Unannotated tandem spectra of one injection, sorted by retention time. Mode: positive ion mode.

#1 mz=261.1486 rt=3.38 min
54.9880 5
98.9764 100
99.9798 27
129.0721 9
140.0014 37
141.0040 30
141.0447 17
159.0019 9
159.0289 22
159.0400 19
159.9975 5
160.0027 12
160.0305 14
160.0418 21
201.0655 13
201.0978 6
220.0974 3
261.1475 7

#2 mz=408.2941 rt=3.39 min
57.0736 2
71.0873 3
113.1323 2
121.1008 2
136.0428 5
149.0233 100
167.0339 15
261.1534 2
279.1587 9
349.2358 5
391.2840 67
408.2936 35

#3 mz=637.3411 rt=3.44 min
85.1060 5
89.0588 7
133.0869 16
149.0275 5
165.0301 11
177.1106 14
297.1238 16
337.0235 5
353.1878 34
355.2512 4
413.2617 6
525.1738 5
525.2088 17
577.3342 10
579.4195 5
581.2725 100
628.9588 40

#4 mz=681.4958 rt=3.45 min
89.0622 1
133.0849 3
177.1110 2
184.0767 1
199.1245 1
221.1387 2
265.1689 1
355.7974 1
496.2589 1
552.3483 1
608.3795 1
608.4048 2
621.1863 2
621.3271 1
664.4566 9
672.9806 11
673.4792 1
681.4933 100

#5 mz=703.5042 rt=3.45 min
133.0815 3
177.0863 1
177.1147 1
184.0732 5
221.1330 2
301.1417 19
425.2841 1
425.3244 15
562.4298 2
605.4979 1
616.1799 14
617.1788 1
643.3296 4
662.2738 1
685.4522 1
686.3984 3
694.9833 3
703.5062 100

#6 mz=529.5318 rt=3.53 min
256.2627 100
529.5290 61

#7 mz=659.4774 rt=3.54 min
133.0858 3
177.1095 2
265.1653 2
269.1392 3
301.1423 6
381.3011 3
468.3690 3
495.2454 3
524.8384 2
555.2424 3
574.3928 2
599.2546 5
618.1826 8
624.4527 4
642.3765 2
650.9627 6
650.9885 2
659.4788 100

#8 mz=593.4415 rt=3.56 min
89.0615 4
117.0936 1
133.0865 4
177.1105 4
221.1383 2
265.1642 2
297.3204 1
309.1920 1
355.7955 2
385.3592 1
450.2610 1
458.7868 2
533.3638 1
576.3513 2
576.4142 1
584.9290 20
585.4307 10
593.4423 100

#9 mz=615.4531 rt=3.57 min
89.0615 4
117.0906 1
133.0856 5
155.0980 1
177.1101 4
199.1233 1
221.1336 2
341.3426 1
480.7968 2
495.2456 1
498.1533 1
555.2582 1
556.1571 2
556.1755 2
557.1624 7
606.9440 14
607.4430 8
615.4553 100

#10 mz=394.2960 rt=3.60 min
84.0828 1
88.1152 2
116.1417 2
149.0223 15
150.0269 16
151.0272 20
152.0296 7
168.0373 3
169.0387 3
195.1188 3
281.1795 2
282.1701 3
282.1890 1
311.1771 2
377.3134 1
377.3296 4
377.3522 1
394.2995 100

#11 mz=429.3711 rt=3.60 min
59.0635 26
88.1144 3
132.1357 5
137.0924 4
142.0868 3
165.0901 63
205.1239 6
219.0793 4
263.2678 2
309.0531 3
380.3261 5
383.3330 6
393.1928 7
394.3281 3
394.3740 8
411.3151 5
412.3347 3
429.3728 100

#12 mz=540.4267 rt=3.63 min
165.0903 9
189.0920 3
191.1064 27
193.0938 3
207.1012 4
209.1180 4
211.0943 7
217.0888 4
235.0943 10
253.1072 27
271.1179 10
389.2614 8
403.3133 5
480.2668 8
505.3824 5
523.3430 3
523.3955 60
540.4273 100

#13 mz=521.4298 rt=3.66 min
59.0630 15
129.1059 2
130.0961 5
130.1598 4
131.0940 3
131.1621 5
399.0680 3
427.3539 5
445.3478 2
445.3747 6
461.2723 5
461.3663 2
463.2782 3
463.3701 2
503.4159 3
504.2863 5
504.3173 3
521.4308 100

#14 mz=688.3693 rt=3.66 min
105.0707 6
149.0220 9
271.1353 4
279.1599 6
285.1718 12
391.2849 20
392.2833 15
393.2856 15
415.2375 4
431.2257 23
503.3004 5
511.2650 4
529.4128 4
549.2679 15
551.2868 52
671.3366 59
671.5083 4
688.3660 100

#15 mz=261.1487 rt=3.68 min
71.9522 7
98.9750 100
99.9759 19
99.9845 5
140.0013 40
141.0032 41
141.0393 6
158.9926 23
159.0270 39
159.9970 39
160.0267 10
160.0341 13
200.0541 7
201.0631 22
219.1203 11
222.9036 23
227.1835 19
261.1508 4

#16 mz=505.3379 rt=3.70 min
59.0637 13
115.0856 7
133.0856 14
149.0239 7
165.0963 5
177.1118 8
341.3470 9
362.2254 12
422.2795 8
429.3607 6
446.3821 14
447.3805 45
447.4180 5
459.2948 6
496.8721 65
497.3797 5
503.3150 6
505.3383 100

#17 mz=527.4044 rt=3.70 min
89.0594 4
133.0852 9
177.1125 6
199.1241 2
333.7862 2
341.3592 4
353.2252 2
377.8008 2
384.2297 6
385.3688 3
392.7464 2
397.2490 2
503.3059 5
510.2065 3
510.3889 3
518.8885 36
519.3837 6
527.4017 100

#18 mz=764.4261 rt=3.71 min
130.0977 1
175.1157 1
184.0741 2
253.2480 1
485.3674 1
579.4995 2
579.5253 7
579.5425 1
616.1729 5
616.1911 4
617.1785 19
623.4943 5
660.1360 2
660.1760 1
704.2511 2
764.4234 100

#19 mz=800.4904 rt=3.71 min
113.1353 3
149.0200 8
150.0298 4
167.0251 3
184.0732 9
185.0662 3
279.1560 6
280.1595 4
280.1709 2
381.2936 3
391.2857 32
392.2867 41
393.2909 34
409.3045 4
410.3231 3
740.3561 4
756.1736 4
800.4954 100

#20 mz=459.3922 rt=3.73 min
59.0624 30
69.0479 2
88.1114 5
89.1144 2
301.1408 27
339.2534 3
376.2426 2
383.3186 2
399.2920 2
399.3079 5
401.3386 19
403.2345 4
424.3705 3
441.3295 3
442.3206 3
442.3416 3
442.3772 3
459.3930 100

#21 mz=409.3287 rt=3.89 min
57.0715 2
71.0858 3
113.1384 5
121.0291 3
125.0957 7
135.0818 4
149.0234 100
150.0254 52
153.0907 34
167.0339 15
168.0370 5
262.1483 5
279.1556 6
280.1643 19
391.0356 3
391.2759 9
392.2887 95
409.3294 45

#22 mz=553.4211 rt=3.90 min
59.0614 10
88.1159 1
163.1232 1
433.2191 4
493.2716 4
518.3785 2
518.3994 3
553.4167 100

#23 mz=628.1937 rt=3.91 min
207.0302 6
223.0625 19
241.0699 3
266.9977 18
281.0508 16
297.0798 6
341.0181 15
355.0688 76
371.0988 100
389.1044 3
429.0850 13
445.1201 25
593.1575 5
611.1680 5
628.1920 66

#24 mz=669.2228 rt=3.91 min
59.0617 14
88.1066 2
279.0908 2
279.0998 3
279.1529 2
413.2725 4
547.2028 1
587.4109 2
608.9642 2
609.3320 5
616.1514 3
616.1782 12
625.1476 2
633.1931 3
652.1252 2
652.3884 2
652.4821 3
669.2180 100

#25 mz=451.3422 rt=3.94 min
59.0630 32
60.0657 5
60.0820 2
88.1164 2
135.0805 12
149.0248 1
150.0236 1
173.0807 1
368.2104 1
391.0172 2
391.0807 1
391.2250 1
391.3277 3
392.3048 2
419.3601 1
433.3292 2
434.3096 2
451.3461 100

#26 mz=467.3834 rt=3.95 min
59.0634 13
109.1042 1
151.0687 1
347.0553 2
366.1868 4
371.0536 1
380.2104 2
385.3451 1
389.3506 1
391.2900 1
407.1122 2
407.2830 1
407.3144 4
409.2722 1
426.3605 1
449.3649 4
450.3808 4
467.3786 100

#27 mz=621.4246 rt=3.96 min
59.0630 4
131.0617 1
184.0727 1
301.1371 1
343.1512 1
413.2570 2
413.2781 1
491.3635 11
526.2236 1
538.2551 1
556.2775 1
561.3318 2
561.3706 1
586.3167 2
603.4212 5
603.4544 2
619.3629 1
621.4260 100

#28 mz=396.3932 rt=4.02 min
59.0631 100
85.1014 4
88.1127 9
118.1199 17
123.1132 5
172.0396 2
183.0853 5
311.1626 4
337.3174 31
338.3438 4
379.2848 9
379.3172 7

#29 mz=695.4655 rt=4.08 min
219.1722 21
242.1145 2
414.2604 2
416.2825 3
489.1865 3
580.5371 100
597.4736 4
617.1755 2
633.8809 3
636.1708 3
677.1516 2
678.4495 7
678.4832 3
678.5192 3
695.4565 22

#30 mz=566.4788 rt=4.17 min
88.1130 23
147.1170 1
161.1317 2
243.2132 1
247.2395 2
257.2313 2
369.3530 66
479.3730 4
549.4746 2
566.4756 100

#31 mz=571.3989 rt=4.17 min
149.0740 2
261.1300 1
293.2821 1
322.3120 1
347.2993 1
364.3222 5
413.2631 4
441.3507 35
553.4056 16
571.3979 100

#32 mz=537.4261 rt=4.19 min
59.0630 11
282.0565 1
327.9726 1
342.0204 1
477.0763 1
477.1955 2
535.7510 1
537.4252 100

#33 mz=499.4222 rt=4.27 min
59.0627 21
175.1125 6
219.0811 2
345.9419 5
373.9669 4
379.1240 8
413.2599 7
413.2716 9
417.3637 3
421.2480 3
439.2029 2
439.3153 2
441.2873 11
450.3830 2
464.3702 10
464.3869 3
482.4153 3
499.4276 100

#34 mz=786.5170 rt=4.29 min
59.0628 3
184.0719 21
311.2681 2
335.2563 35
337.2727 40
396.2939 2
414.2798 1
616.1931 1
645.5223 1
708.1501 1
726.3788 2
751.4751 1
751.5094 3
751.5602 1
768.5403 1
769.4995 20
784.1032 2
786.5197 100

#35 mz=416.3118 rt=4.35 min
88.1135 10
135.0802 29
147.1190 8
175.0104 11
191.1428 25
193.1212 15
247.2007 16
249.1881 13
255.1927 10
287.1622 22
339.2300 9
343.2256 33
343.2580 7
381.3294 20
399.2668 7
399.3282 31
399.3516 29
416.3166 100

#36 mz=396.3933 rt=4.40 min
58.0662 2
59.0623 55
84.0815 2
97.1046 2
118.1250 8
273.2572 2
279.1601 3
295.1579 2
295.1942 7
337.2290 1
337.3185 4
338.3561 2
378.2438 11
378.3056 2
379.3292 6
379.3536 2
379.3725 2
396.3923 100

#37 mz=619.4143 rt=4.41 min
341.1502 1
507.1638 1
507.1949 1
560.1687 2
563.2388 1
583.2739 1
602.4026 1
619.4094 100

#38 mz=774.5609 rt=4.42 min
184.0733 18
756.5527 70
774.5587 100

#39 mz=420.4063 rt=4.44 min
71.0877 13
75.0475 10
127.1486 10
149.0228 60
150.0256 36
171.1340 11
185.0980 10
293.1740 14
294.1729 21
309.0472 17
313.0075 18
325.0391 10
367.3269 15
385.3222 18
385.3624 100
403.3491 13
403.3786 36
420.4033 45

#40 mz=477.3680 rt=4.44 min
59.0630 24
86.0716 1
88.1114 1
134.0866 1
230.1535 1
236.9075 1
417.3272 3
460.2683 5
477.3660 100

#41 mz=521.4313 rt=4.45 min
59.0618 17
102.1292 5
107.9678 1
130.1550 3
131.1593 1
401.0698 3
461.3378 1
461.3924 3
504.3144 3
521.4281 100

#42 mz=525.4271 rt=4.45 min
59.0633 23
104.1082 8
184.0738 26
484.3465 15
490.1991 17
490.4709 7
507.3510 18
507.4206 4
525.4285 100

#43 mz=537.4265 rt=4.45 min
59.0605 6
59.0666 7
102.1289 3
281.0493 3
281.0600 5
282.0525 10
537.4257 100

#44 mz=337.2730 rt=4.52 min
59.0628 100
201.0464 2
254.1474 4
279.0925 6
337.2726 19

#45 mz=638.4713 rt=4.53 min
301.1396 18
321.0287 2
377.0890 3
619.3279 2
621.3078 100
621.4838 2

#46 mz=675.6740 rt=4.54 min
303.3053 6
321.3161 10
338.3413 100
616.1746 47
675.6715 56

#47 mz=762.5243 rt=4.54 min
184.0755 4
311.2570 88
313.2775 2
337.2737 97
339.2818 3
413.2609 4
425.3425 2
573.4848 9
621.4799 19
621.5112 5
702.2531 2
709.4926 4
727.4626 4
727.4953 10
745.4958 47
762.5153 100

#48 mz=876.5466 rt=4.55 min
59.0628 1
575.5108 1
576.4927 1
576.5114 1
577.5174 32
578.5299 1
579.5284 2
603.5311 21
858.5758 1
858.5992 1
859.7637 2
873.7106 1
876.5425 100

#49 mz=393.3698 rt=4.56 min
57.0725 3
71.0881 4
93.0717 5
109.1023 12
113.1333 3
114.1359 3
137.0958 22
149.0226 100
150.0263 95
151.0294 55
167.0309 16
168.0363 14
169.0384 10
261.1530 3
262.1637 3
280.1605 7
281.1679 12
393.3753 39

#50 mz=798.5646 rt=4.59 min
149.0225 10
167.0341 2
184.0726 14
261.1486 2
279.1604 4
391.2822 58
408.3168 2
639.5057 2
657.4940 2
657.5240 1
780.5479 59
798.5579 100

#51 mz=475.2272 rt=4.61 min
147.0201 6
147.1170 3
148.0242 3
149.0249 2
165.0314 2
279.1125 2
307.0399 3
335.1801 4
361.0972 4
362.0997 4
363.1026 6
417.1578 10
418.1628 30
419.1634 100
475.2244 77

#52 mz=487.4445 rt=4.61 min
59.0636 26
88.1179 5
97.0770 4
301.1486 4
307.2468 6
367.2921 3
404.1869 4
427.0440 3
427.2526 18
445.3635 6
452.3726 3
452.3996 3
452.4243 4
469.3610 44
469.3991 2
470.3230 6
470.3703 10
487.4419 100

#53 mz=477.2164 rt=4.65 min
59.0631 2
193.0435 2
205.0396 2
213.1665 3
215.1436 7
223.0523 12
243.1746 3
271.2053 14
279.1149 22
281.1276 2
305.0332 11
335.1763 48
361.0961 29
417.1587 100
477.2149 8

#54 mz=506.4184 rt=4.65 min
88.0777 7
88.1136 57
147.0309 6
321.0193 8
321.0374 13
321.1315 16
377.0878 33
417.0830 8
433.1574 32
433.2418 9
433.2525 10
471.2988 6
489.1971 6
489.2195 62
489.3051 31
489.3222 17
489.3456 6
506.4255 100

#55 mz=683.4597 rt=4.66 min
336.1769 3
454.1225 3
455.1328 2
509.1835 2
510.1852 11
511.1902 16
566.2493 7
567.2523 18
621.3123 4
622.3122 16
623.3159 100
643.2912 15

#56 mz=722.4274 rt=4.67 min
101.1079 3
102.1289 28
509.1865 3
565.2490 2
621.3108 49
722.4269 100

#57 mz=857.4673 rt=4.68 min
237.1132 2
237.1377 3
336.2696 3
386.2837 2
455.1862 6
479.1725 3
479.1923 4
497.2133 5
503.1909 16
599.5015 14
643.2820 6
643.3154 2
672.5050 17
797.4536 3
840.5191 2
840.5506 2
840.5928 2
857.4737 100

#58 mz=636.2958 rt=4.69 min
184.0649 6
219.1772 2
506.3754 13
565.2483 21
601.4611 36
619.1639 11
619.2938 4
619.4133 11
619.4651 11
619.4863 35
621.3051 100

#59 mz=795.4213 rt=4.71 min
175.1189 100
337.2733 13
361.2719 7
735.2598 3
795.4157 61

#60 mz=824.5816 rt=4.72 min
184.0740 11
325.2737 11
337.2717 1
339.2927 1
373.2766 2
385.2738 11
621.3102 5
623.3076 1
638.3358 2
665.5254 2
683.5493 1
704.3092 6
764.3522 2
789.4914 1
806.5656 28
807.4940 3
807.5229 4
824.5709 100

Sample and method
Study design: Untargeted lipidomics compares hepatic lipid profiles of wild type and knockout mice fed a high fat diet for 10 weeks. Each sample pooled liver tissue from three mice of the same group.
Method: QTOF positive mode
Run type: pooled QC
Data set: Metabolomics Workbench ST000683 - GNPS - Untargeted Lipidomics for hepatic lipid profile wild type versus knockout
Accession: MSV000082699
